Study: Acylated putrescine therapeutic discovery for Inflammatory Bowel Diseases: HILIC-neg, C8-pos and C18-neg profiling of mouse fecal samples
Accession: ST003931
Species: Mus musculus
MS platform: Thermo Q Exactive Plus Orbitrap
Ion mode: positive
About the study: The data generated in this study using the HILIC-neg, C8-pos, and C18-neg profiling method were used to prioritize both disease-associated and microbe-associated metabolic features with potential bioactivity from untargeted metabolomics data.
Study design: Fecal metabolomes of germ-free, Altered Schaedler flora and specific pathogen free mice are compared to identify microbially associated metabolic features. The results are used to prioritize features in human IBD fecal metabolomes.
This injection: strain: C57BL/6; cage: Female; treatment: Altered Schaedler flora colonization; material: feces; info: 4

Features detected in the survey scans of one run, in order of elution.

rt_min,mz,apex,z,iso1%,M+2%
7.55,599.446,1.1e6,1,50,-
7.55,716.862,8.3e5,-,-,-
7.55,702.521,5.7e5,-,-,-
7.55,591.418,5.7e5,1,43,-
7.55,794.577,3.0e5,-,-,-
7.55,611.448,3.0e5,2,94,-
7.55,809.252,2.8e5,3,109,-
7.55,542.407,2.3e5,-,-,-
7.56,653.454,4.5e5,1,45,-
7.56,568.428,1.0e6,-,-,-
7.56,701.853,7.5e5,3,117,-
7.56,531.149,2.7e5,2,34,-
7.57,794.911,3.8e5,-,-,-
7.57,600.943,2.5e5,-,-,-
7.57,530.898,2.5e5,-,-,-
7.57,600.692,4.0e5,2,41,-
7.57,589.435,3.6e5,-,-,-
7.57,1022.250,1.8e5,-,-,-
7.58,687.511,9.4e5,3,68,-
7.58,710.534,1.0e6,1,44,-
7.58,780.570,4.1e5,-,-,-
7.58,795.246,2.7e5,-,-,-
7.58,519.892,2.1e5,-,-,-
7.59,631.491,9.0e5,-,-,-
7.59,687.177,8.2e5,1,38,-
7.59,520.142,2.2e5,-,-,-
7.59,659.229,2.0e5,2,51,-
7.60,626.536,3.6e5,-,-,-
7.60,632.495,3.5e5,1,20,-
7.60,589.937,2.8e5,-,-,-
7.61,1021.749,1.8e5,-,-,-
7.61,779.902,3.6e5,3,131,-
7.62,589.686,4.2e5,-,-,-
7.62,641.855,2.7e5,2,46,-
7.63,1000.238,2.3e5,2,69,-
7.63,578.428,3.8e5,2,75,-
7.63,641.354,3.7e5,1,33,-
7.63,366.139,2.5e5,-,-,-
7.63,544.509,6.7e5,1,38,8
7.63,665.523,4.2e5,1,37,-
7.63,409.344,2.8e5,1,29,-
7.63,648.473,2.5e5,-,-,-
7.63,458.399,1.9e5,-,-,-
7.64,658.161,1.0e6,3,65,-
7.64,672.502,9.0e5,3,112,-
7.64,306.277,7.4e5,-,-,-
7.64,751.219,5.1e5,-,-,-
7.64,765.226,4.3e5,3,120,-
7.64,610.381,2.3e5,2,67,-
7.64,395.367,3.2e5,-,-,-
7.64,387.362,2.9e5,1,22,-
7.64,567.923,2.9e5,-,-,-
7.64,999.736,2.1e5,-,-,-
7.64,858.285,2.0e5,-,-,-
7.65,648.222,2.9e5,2,52,-
7.65,977.722,2.5e5,-,-,-
7.65,578.679,4.4e5,-,-,-
7.65,556.666,4.1e5,-,-,-
7.65,637.216,3.5e5,2,47,-
7.66,383.367,7.3e5,1,24,-
7.66,750.551,5.8e5,1,50,-
7.66,647.972,2.0e5,-,-,-
7.66,612.593,1.9e5,-,-,-
7.66,591.498,1.8e5,-,-,-
7.66,843.609,1.8e5,-,-,-
7.67,657.826,9.1e5,-,-,-
7.67,567.672,4.6e5,2,35,-
7.67,978.224,2.7e5,-,-,-
7.67,750.885,7.4e5,1,17,-
7.67,956.712,3.4e5,-,-,-
7.67,736.878,2.7e5,-,-,-
7.67,884.544,1.9e5,1,57,-
7.67,740.521,1.1e6,1,42,13
7.67,736.209,8.4e5,-,-,-
7.67,636.965,3.1e5,2,98,-
7.67,828.934,2.9e5,3,79,-
7.68,401.399,5.4e5,1,27,-
7.68,678.508,2.1e5,-,-,-
7.68,978.725,2.0e5,-,-,-
7.68,423.381,1.1e6,1,29,-
7.68,418.425,5.4e5,1,39,-
7.68,556.530,3.2e5,-,-,-
7.68,626.711,2.1e5,-,-,-
7.69,572.525,5.3e5,1,38,-
7.70,615.202,4.7e5,-,-,-
7.70,626.209,4.4e5,-,-,-
7.70,542.514,2.6e5,-,-,-
7.70,1081.700,8.2e5,1,66,24
7.70,721.868,6.2e5,-,-,-
7.70,955.709,5.2e5,2,106,-
7.70,431.352,5.0e5,-,-,-
7.70,686.476,3.6e5,1,41,-
7.70,438.347,3.6e5,-,-,-
7.70,390.370,2.9e5,-,-,-
7.70,814.594,2.8e5,-,-,-
7.70,813.923,2.6e5,1,52,-
7.70,397.368,2.2e5,1,36,-
7.71,417.368,8.8e5,1,18,-
7.71,735.875,7.0e5,-,-,-
7.71,736.543,6.2e5,-,-,-
